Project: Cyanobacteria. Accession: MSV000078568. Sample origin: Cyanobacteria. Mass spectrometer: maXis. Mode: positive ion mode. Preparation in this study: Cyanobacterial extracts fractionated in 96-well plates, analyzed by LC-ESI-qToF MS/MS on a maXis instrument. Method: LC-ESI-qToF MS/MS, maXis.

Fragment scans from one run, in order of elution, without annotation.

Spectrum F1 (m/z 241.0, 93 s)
up to 8% | 75.1,120.0,144.8,172.9,189.0,225.7
8 to 33% | 165.0,199.0
over 33% | 163.0,181.0

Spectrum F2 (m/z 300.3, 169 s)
up to 8% | 136.0,163.0,225.0,246.5,249.1,257.2
8 to 33% | 140.1,259.0,263.7
over 33% | 300.3

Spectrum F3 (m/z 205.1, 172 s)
up to 8% | 52.7,96.7,118.0,172.1,179.1,181.0,203.1
8 to 33% | 163.0
over 33% | 178.1,205.1

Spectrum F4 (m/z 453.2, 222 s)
8 to 33% | 188.5,235.1,307.2,319.8,327.0,347.9,378.0,399.0,448.9
over 33% | 453.2

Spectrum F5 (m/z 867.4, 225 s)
up to 8% | 435.6,437.2,456.2,729.1,790.4,796.7,800.7
8 to 33% | 454.2,455.2
over 33% | 453.2

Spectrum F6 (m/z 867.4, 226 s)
up to 8% | 288.9,734.2,772.7
8 to 33% | 314.4,437.2,453.7,454.2,455.2,788.7
over 33% | 453.2

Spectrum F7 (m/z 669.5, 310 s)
8 to 33% | 227.0,416.8,425.3,490.8,548.3,568.9,589.8,598.4,667.5
over 33% | 669.4

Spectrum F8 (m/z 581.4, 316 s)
up to 8% | 140.1,172.1,213.1,215.1,290.9,347.2,454.8,454.9
8 to 33% | 581.4
over 33% | 581.4

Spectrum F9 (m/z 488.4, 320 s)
8 to 33% | 150.1,345.8
over 33% | 136.1,156.1,367.0,419.2,461.2,471.3,472.3,488.4

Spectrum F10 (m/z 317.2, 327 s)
8 to 33% | 149.1,181.1,220.9,230.4,252.9,287.0,288.9,294.9,315.2
over 33% | 317.2

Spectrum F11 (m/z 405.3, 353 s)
8 to 33% | 155.1,286.1,297.9,309.5,333.1,344.7,371.1,378.5,405.2
over 33% | 405.3

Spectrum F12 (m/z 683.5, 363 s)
up to 8% | 331.2,347.2,377.4,441.2,454.8,470.8,485.2,601.0,606.3
over 33% | 683.4

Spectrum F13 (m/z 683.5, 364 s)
up to 8% | 226.9,349.2,374.0,412.9,414.3,562.8,575.8,588.8,683.6
over 33% | 683.4

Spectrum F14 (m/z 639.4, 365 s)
up to 8% | 148.8,171.0,229.1,363.2,409.9,446.8,467.3,507.1,637.0
over 33% | 639.4

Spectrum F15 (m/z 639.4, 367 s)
up to 8% | 211.0,301.2,400.2,442.6,468.8,481.1,545.3,554.3,570.1
over 33% | 639.4

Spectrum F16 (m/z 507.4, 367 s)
up to 8% | 243.1,243.2,300.9,385.8,386.4,449.3,465.3
8 to 33% | 142.1,390.6
over 33% | 507.3

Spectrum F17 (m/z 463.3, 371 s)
up to 8% | 127.0,186.1,205.8,211.1,363.6,394.2,442.8,461.4,461.7
over 33% | 463.3

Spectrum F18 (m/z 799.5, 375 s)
up to 8% | 136.5,233.1,259.1,495.7,535.8,546.7,611.1,652.8,731.8
over 33% | 799.5

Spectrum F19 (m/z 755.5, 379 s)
up to 8% | 171.0,404.2,466.9,475.3,585.8,660.2,682.4,710.2,712.3
over 33% | 755.5

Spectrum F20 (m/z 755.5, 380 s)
up to 8% | 226.9,228.1,279.2,363.2,390.3,591.7,596.4,632.7,697.3
over 33% | 755.5

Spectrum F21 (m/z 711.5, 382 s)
up to 8% | 171.0,234.2,405.1,588.8,611.4,643.9,665.9,707.5,711.5
over 33% | 711.4

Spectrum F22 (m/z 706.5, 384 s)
8 to 33% | 51.1,149.1,231.1,277.2,437.9,477.2,642.3,672.7,704.5
over 33% | 706.5

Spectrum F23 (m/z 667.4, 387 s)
up to 8% | 111.0,214.1,233.0,289.0,301.2,496.3,555.3,583.4,667.1
over 33% | 667.4

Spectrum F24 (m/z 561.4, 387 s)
up to 8% | 170.6,207.8,290.9,401.0,496.4,514.3,561.7
8 to 33% | 220.9,424.9
over 33% | 561.4

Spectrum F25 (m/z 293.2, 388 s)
up to 8% | 221.8
8 to 33% | 115.4,159.0,160.1,209.0,251.9,259.6,271.1,291.2
over 33% | 293.2

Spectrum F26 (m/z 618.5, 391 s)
over 33% | 165.1,214.9,225.0,233.2,237.0,526.0,551.8,592.8,615.4,618.4

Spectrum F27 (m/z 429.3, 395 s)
up to 8% | 190.9,247.1,288.9,292.5,300.8,353.0,391.2,414.2
8 to 33% | 227.0
over 33% | 429.3

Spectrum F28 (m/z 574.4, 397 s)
8 to 33% | 219.1,288.9,412.9,484.2,514.8,543.4,543.4,571.4
over 33% | 235.1,574.4

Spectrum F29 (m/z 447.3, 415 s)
8 to 33% | 268.9,321.2,331.9,335.1,341.2,358.9,390.4,437.9,444.4
over 33% | 447.3

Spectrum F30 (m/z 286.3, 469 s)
up to 8% | 110.1,184.6,192.9,203.5,275.1
8 to 33% | 133.7,156.9,241.5,286.3
over 33% | 286.3

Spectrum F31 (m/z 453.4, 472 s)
up to 8% | 176.9,270.5,291.1,339.3,371.5,407.3,436.4,453.3
8 to 33% | 256.9
over 33% | 453.4

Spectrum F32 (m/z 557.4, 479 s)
up to 8% | 528.4
8 to 33% | 120.7,135.1,177.1,220.9,288.9,496.4,525.4,527.4
over 33% | 557.4

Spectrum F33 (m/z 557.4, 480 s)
up to 8% | 135.1,220.1,288.9,356.9,372.0,525.4,526.4,528.4
8 to 33% | 527.4
over 33% | 557.4

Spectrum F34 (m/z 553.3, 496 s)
up to 8% | 133.1,220.9,226.9,291.2,353.1,426.8,460.8,475.9,553.4
over 33% | 553.3

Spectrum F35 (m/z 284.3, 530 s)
up to 8% | 135.1,154.4,184.0,219.9,226.2,238.2,244.0,263.4,284.3
over 33% | 284.3

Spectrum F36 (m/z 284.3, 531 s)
up to 8% | 81.2,95.1,108.0,135.1,161.1,170.1,188.3,198.2,282.3
over 33% | 284.3

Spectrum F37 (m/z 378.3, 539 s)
over 33% | 90.8,152.9,230.1,233.7,240.9,265.0,297.2,297.9,307.4,378.3

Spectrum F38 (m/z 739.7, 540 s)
up to 8% | 174.9,235.1,261.9,266.9,590.8,736.5
8 to 33% | 382.3,383.3,736.5
over 33% | 381.3

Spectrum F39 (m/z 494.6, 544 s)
up to 8% | 281.2,455.1,482.5
8 to 33% | 91.8,227.0,288.9,352.8,386.0,492.6
over 33% | 494.6

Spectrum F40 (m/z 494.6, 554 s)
up to 8% | 93.9,115.1,129.1,162.9,238.9,491.1
8 to 33% | 159.0,288.9,381.3
over 33% | 494.6

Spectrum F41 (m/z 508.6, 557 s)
up to 8% | 159.0,162.9,165.1,257.3,284.3,306.9,371.2,465.3
8 to 33% | 226.9
over 33% | 508.5

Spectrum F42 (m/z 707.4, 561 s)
8 to 33% | 134.1,184.9,294.2,310.9,420.9,466.5,620.0,662.5,664.4
over 33% | 707.4

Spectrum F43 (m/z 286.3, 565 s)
up to 8% | 75.8,128.7,136.6,173.1,175.9,243.1,286.6
8 to 33% | 220.9,284.3
over 33% | 286.3

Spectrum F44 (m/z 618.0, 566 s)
8 to 33% | 159.0,188.9,200.9,237.1,309.3,417.2
over 33% | 233.1,283.1,295.9,617.9

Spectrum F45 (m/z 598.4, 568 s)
8 to 33% | 188.1,219.2,262.9,285.1,314.9,362.9,504.4,595.2,596.4
over 33% | 598.4

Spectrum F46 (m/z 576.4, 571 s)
8 to 33% | 226.9,243.1,442.9,468.3,531.5,565.4,573.4,573.9,574.9
over 33% | 576.4

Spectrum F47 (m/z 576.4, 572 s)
up to 8% | 54.5,215.9,288.9,326.8,465.3,573.4,576.7
8 to 33% | 442.9,574.4
over 33% | 576.4

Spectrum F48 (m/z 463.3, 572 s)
8 to 33% | 101.7,126.1,135.1,182.1,282.7,383.3,445.7,451.1,460.3
over 33% | 463.3

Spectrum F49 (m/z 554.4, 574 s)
8 to 33% | 226.9,228.0,283.0,288.9,299.3,308.3,526.5,543.9,550.3
over 33% | 554.4

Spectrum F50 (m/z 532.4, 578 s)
up to 8% | 203.2,209.1,336.3,489.3,529.7
8 to 33% | 226.9,471.8,521.9,530.5
over 33% | 532.4

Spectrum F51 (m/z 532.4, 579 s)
up to 8% | 143.8,489.8
8 to 33% | 233.1,307.9,330.9,362.9,521.4,530.4
over 33% | 530.5,532.4

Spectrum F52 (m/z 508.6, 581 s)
8 to 33% | 123.1,166.1,227.0,256.3,257.3,284.3,306.9,373.2,508.9
over 33% | 508.5

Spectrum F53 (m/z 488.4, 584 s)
up to 8% | 252.0,347.2,351.2,458.8,467.8
8 to 33% | 232.6,351.7,477.8,486.3
over 33% | 488.3

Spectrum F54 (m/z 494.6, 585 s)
up to 8% | 221.9,226.9,244.9,263.2,294.9,330.6,404.2,453.8
8 to 33% | 494.4
over 33% | 494.6

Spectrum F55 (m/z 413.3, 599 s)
up to 8% | 233.9,330.8,343.1,352.2,410.3,411.3
8 to 33% | 301.1,410.5,411.5
over 33% | 413.3

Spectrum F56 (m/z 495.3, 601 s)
up to 8% | 45.7,255.3,362.9,365.8,413.3,493.6,495.2
8 to 33% | 227.0,495.6
over 33% | 495.3

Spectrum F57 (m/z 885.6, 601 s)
8 to 33% | 226.9,410.5,414.3,456.8,495.6,496.3,881.6
over 33% | 413.3,494.6,495.3

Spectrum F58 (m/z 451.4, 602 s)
up to 8% | 190.9,381.3,390.0,411.9,422.1
8 to 33% | 210.1,382.8,413.3,414.3
over 33% | 451.4

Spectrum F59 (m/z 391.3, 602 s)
up to 8% | 122.0,304.2
8 to 33% | 70.7,150.0,167.0,253.9,279.1,305.1
over 33% | 149.0,391.3

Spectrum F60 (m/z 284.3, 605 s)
up to 8% | 106.7,115.3,197.0,203.0,230.2,231.6,233.4,266.3,282.3
over 33% | 284.3

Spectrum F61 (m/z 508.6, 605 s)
up to 8% | 285.3
8 to 33% | 226.9,256.3,304.4,371.2,440.7,452.8,464.2,474.8
over 33% | 508.5

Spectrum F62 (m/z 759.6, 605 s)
up to 8% | 202.0,331.8,350.8,462.8,759.4
8 to 33% | 227.0,367.3,392.3,759.6
over 33% | 391.3

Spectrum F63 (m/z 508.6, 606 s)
up to 8% | 45.7,57.3,184.9,284.3,419.9,465.8,505.8
8 to 33% | 142.7,258.3
over 33% | 508.5

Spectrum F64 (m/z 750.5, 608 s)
8 to 33% | 159.0,226.9,273.9,413.3,521.2,712.4,713.4
over 33% | 709.4,710.4,711.4

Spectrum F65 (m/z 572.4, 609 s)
8 to 33% | 202.1,220.1,223.1,230.1,235.1,399.2,460.3,530.5,570.4
over 33% | 572.4

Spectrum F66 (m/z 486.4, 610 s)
up to 8% | 216.9,262.1,374.8
8 to 33% | 227.0,233.1,284.8,483.4,486.3,486.5
over 33% | 486.4

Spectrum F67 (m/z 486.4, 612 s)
up to 8% | 172.1,216.9,222.9,239.4,333.1,374.2,375.2,404.6
8 to 33% | 227.0
over 33% | 486.4

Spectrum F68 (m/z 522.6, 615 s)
up to 8% | 169.2,256.8,272.9,320.9,462.7,463.1,520.6
8 to 33% | 185.9,270.3
over 33% | 522.6

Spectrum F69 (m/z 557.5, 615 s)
up to 8% | 243.9,328.9,352.8,390.8,554.4
8 to 33% | 227.0,337.1,472.1,555.9
over 33% | 557.4

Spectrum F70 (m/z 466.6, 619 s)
up to 8% | 203.5,219.1,229.2,254.1,271.9,322.9,350.4,433.3,466.3
over 33% | 466.5

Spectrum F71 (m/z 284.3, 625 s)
up to 8% | 72.5,114.1,174.0,202.2,235.9,236.3,242.0,242.1,284.1
over 33% | 284.3

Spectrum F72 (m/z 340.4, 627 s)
up to 8% | 110.2,116.2,136.1,191.9,226.2,263.1,266.1,340.3
8 to 33% | 338.3
over 33% | 340.4

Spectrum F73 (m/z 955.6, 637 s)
up to 8% | 118.8,145.6,227.0,239.9,416.9,466.5,500.9,645.8,909.5
over 33% | 955.6

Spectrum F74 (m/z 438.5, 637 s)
up to 8% | 184.9,191.9,214.3,226.0,243.3,301.2,370.8,381.3,438.3
over 33% | 438.5

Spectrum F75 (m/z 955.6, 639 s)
up to 8% | 159.0,362.9,650.9,763.7,890.7,953.5,955.5,955.7
8 to 33% | 226.9
over 33% | 955.6

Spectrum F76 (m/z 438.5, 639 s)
up to 8% | 175.2,186.9,186.9,270.3,321.9,368.2,371.2,372.2,438.4
over 33% | 438.5

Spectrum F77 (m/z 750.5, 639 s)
8 to 33% | 159.0,227.0,362.9,711.4,746.8,750.5
over 33% | 709.4,710.4,711.4,712.4

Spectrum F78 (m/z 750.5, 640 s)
8 to 33% | 226.9,430.9,538.4,651.4,695.3,712.4,746.9
over 33% | 709.4,710.4,711.4

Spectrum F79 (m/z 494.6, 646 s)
up to 8% | 159.0,203.1,301.2,362.9,453.8,465.8,492.5,494.3
8 to 33% | 227.0
over 33% | 494.6

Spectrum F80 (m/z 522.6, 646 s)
up to 8% | 270.3,320.9,388.8,520.3,522.7,523.0
8 to 33% | 184.9,252.9,520.6
over 33% | 522.6

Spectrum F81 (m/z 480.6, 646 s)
up to 8% | 125.1,220.9,226.9,230.9,324.1,370.7,409.3,478.3
8 to 33% | 441.3
over 33% | 480.6

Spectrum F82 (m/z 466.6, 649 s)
up to 8% | 153.0,229.0,242.3,264.1,297.1,350.8,403.9,466.3,466.8
over 33% | 466.5

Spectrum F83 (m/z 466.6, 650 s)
up to 8% | 141.0,242.3,259.9,352.8,353.8
8 to 33% | 184.5,332.8,424.4,466.2
over 33% | 466.5

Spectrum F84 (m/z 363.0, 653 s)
8 to 33% | 154.1,252.9,360.2,361.1,361.2,361.2,362.7,363.2
over 33% | 159.0,227.0

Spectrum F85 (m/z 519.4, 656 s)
up to 8% | 146.1,270.3,277.1,407.2,422.1,516.4,517.4,519.5,519.7
over 33% | 519.4

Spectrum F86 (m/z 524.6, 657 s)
up to 8% | 184.9,252.9,320.9,521.4,522.4,522.7
8 to 33% | 226.9,524.4,524.6
over 33% | 522.6

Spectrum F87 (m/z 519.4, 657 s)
up to 8% | 178.0,216.9,263.1,480.4,516.3,516.5,517.3,517.4,519.4
over 33% | 519.4

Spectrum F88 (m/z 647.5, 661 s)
8 to 33% | 159.0,226.9,308.9,362.9,423.2,494.6,514.9,535.3,644.5
over 33% | 647.4

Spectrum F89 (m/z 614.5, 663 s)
8 to 33% | 159.0,227.0,390.2,391.2,502.3,611.4,611.9,612.4,614.2
over 33% | 614.4

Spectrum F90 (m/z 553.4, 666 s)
up to 8% | 352.9,430.9,499.3,508.6,550.6,551.6
8 to 33% | 441.2,553.4
over 33% | 497.3,498.3

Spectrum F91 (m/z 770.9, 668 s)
8 to 33% | 106.1,159.0,185.9,499.9,634.9
over 33% | 227.0,362.9,430.9,498.9,566.9

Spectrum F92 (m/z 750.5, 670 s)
8 to 33% | 320.9,365.7,430.9,712.4,746.8,750.5
over 33% | 227.0,709.4,710.4,711.4

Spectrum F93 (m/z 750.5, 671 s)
8 to 33% | 159.0,227.0,430.9,712.4,746.9,747.8,750.5
over 33% | 709.4,710.4,711.4

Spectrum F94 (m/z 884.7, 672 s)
8 to 33% | 61.8,159.0,356.2,430.9,712.5,881.8
over 33% | 226.9,775.5,776.5,884.6

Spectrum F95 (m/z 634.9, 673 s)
8 to 33% | 363.9,431.9,499.9,566.9,632.1
over 33% | 159.0,226.9,362.9,430.9,498.9

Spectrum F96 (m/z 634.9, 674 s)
8 to 33% | 228.0,294.9,402.0,431.9,633.4
over 33% | 159.0,227.0,362.9,430.9,498.9

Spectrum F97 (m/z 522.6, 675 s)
up to 8% | 388.8,435.0,511.4,519.4,519.4,520.4,520.6
8 to 33% | 184.9,320.9
over 33% | 522.6

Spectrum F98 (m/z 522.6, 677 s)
up to 8% | 270.3,280.3,320.4,320.9,350.2,420.2,519.4,520.6
8 to 33% | 184.9
over 33% | 522.6

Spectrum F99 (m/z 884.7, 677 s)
over 33% | 159.0,201.0,226.9,374.1,430.9,663.4,760.1,770.9,775.5,884.6

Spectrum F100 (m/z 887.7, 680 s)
up to 8% | 279.1,430.9,456.8,822.7
8 to 33% | 227.0,775.5,776.5,884.6,885.6
over 33% | 887.7

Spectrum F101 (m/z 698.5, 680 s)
8 to 33% | 159.0,177.0,294.9,362.9,430.9,498.9,566.9,696.6
over 33% | 227.0,698.5

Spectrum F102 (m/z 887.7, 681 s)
8 to 33% | 362.9,430.9,533.3,775.5,775.8,776.5,840.6,884.6
over 33% | 226.9,887.7

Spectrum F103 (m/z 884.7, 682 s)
over 33% | 134.0,218.9,227.0,320.9,362.9,457.1,592.8,774.6,775.5,884.6

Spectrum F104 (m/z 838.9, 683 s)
8 to 33% | 159.0,294.9,362.9,430.9,498.9,567.9,634.9,702.9
over 33% | 227.0,566.9

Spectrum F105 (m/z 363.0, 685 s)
up to 8% | 273.8,361.3
8 to 33% | 91.0,158.8,228.0,277.2,361.2,361.2
over 33% | 159.0,227.0

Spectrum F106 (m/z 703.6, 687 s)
up to 8% | 498.9,566.9,592.4,593.4
8 to 33% | 159.0,362.9,591.4
over 33% | 226.9,430.9,703.5

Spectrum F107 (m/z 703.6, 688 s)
up to 8% | 159.0,566.9,592.4,699.5
8 to 33% | 227.0,362.9,430.9,498.9,591.4
over 33% | 703.5

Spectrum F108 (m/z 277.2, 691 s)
up to 8% | 143.1,155.3,256.1,275.1
8 to 33% | 101.5,174.1,178.3,263.1,277.1
over 33% | 277.2

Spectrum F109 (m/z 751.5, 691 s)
8 to 33% | 159.0,693.4,712.4,748.5,749.5,751.5
over 33% | 227.0,709.4,710.4,711.4

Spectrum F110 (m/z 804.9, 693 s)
8 to 33% | 362.9,401.9,430.9,490.9,498.9,566.9,634.9,702.9,800.7
over 33% | 226.9

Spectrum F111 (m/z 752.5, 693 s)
8 to 33% | 226.9,269.0,688.5,693.3,712.4,748.5,749.5
over 33% | 709.4,710.4,711.4

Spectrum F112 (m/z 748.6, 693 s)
8 to 33% | 226.9,472.9,487.3,712.4,746.8,748.5,748.9
over 33% | 709.4,710.4,711.4

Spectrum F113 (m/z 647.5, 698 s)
8 to 33% | 159.0,227.0,243.9,446.9,458.8,498.3,535.3,607.2,647.5
over 33% | 647.4

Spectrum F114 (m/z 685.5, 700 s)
up to 8% | 135.1,159.0,227.0,293.2,362.9,571.7,572.3,639.7,685.6
over 33% | 685.4

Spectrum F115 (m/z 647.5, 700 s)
up to 8% | 91.0,127.0,423.2,536.3,537.3,625.3,647.6
8 to 33% | 227.0,535.3
over 33% | 647.4

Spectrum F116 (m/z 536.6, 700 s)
up to 8% | 155.2,351.3,532.9,533.3,534.6
8 to 33% | 254.3,256.3,284.3,285.3
over 33% | 536.6

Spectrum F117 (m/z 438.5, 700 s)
up to 8% | 159.0,194.1,214.3,258.3,371.2,372.5,373.0,423.0
8 to 33% | 339.9
over 33% | 438.5

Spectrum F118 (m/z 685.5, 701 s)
up to 8% | 226.9,685.3
over 33% | 685.4
